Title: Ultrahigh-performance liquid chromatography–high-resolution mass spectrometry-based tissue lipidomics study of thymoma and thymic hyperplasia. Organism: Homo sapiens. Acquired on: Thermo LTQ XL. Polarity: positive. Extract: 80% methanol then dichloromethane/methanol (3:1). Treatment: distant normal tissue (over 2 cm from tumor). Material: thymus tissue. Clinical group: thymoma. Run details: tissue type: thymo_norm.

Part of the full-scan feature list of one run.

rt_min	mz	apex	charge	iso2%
13.76	748.619	3.0e4	-	-
13.76	762.219	4.2e3	-	-
13.76	750.624	3.7e3	-	-
13.79	614.570	4.8e4	1	5
13.83	586.538	2.7e4	1	-
13.83	749.621	1.3e4	-	-
13.85	358.367	3.4e4	-	-
13.85	530.345	2.1e4	-	-
13.85	591.493	6.1e3	-	-
13.87	690.600	1.4e4	1	-
13.87	273.493	4.3e3	-	-
13.87	146.117	3.3e3	-	-
13.89	608.595	4.7e3	1	-
13.90	330.336	3.2e4	-	-
13.90	774.634	2.2e4	1	-
13.90	662.569	2.2e4	1	-
13.90	756.611	5.3e3	1	-
13.90	818.587	4.8e3	1	-
13.90	650.641	4.1e3	-	-
13.90	793.670	3.7e3	-	-
13.90	1187.018	3.5e3	-	-
13.90	688.584	3.3e3	-	-
13.92	762.598	1.9e4	1	-
13.92	198.637	3.5e3	-	-
13.94	665.490	8.2e3	1	-
13.94	480.306	5.2e3	-	-
13.94	740.616	4.6e3	-	-
13.96	617.509	2.5e4	1	9
13.96	633.483	7.4e3	1	-
13.98	196.745	7.3e3	-	-
13.98	876.679	4.4e3	1	-
13.98	765.641	3.7e3	-	-
13.98	624.654	3.4e3	-	-
13.99	198.631	4.6e3	-	-
13.99	760.224	4.5e3	-	-
14.01	430.406	1.7e4	-	-
14.01	818.683	7.0e3	1	-
14.01	431.382	3.9e3	-	-
14.01	603.525	3.5e3	-	-
14.03	656.580	3.5e4	1	7
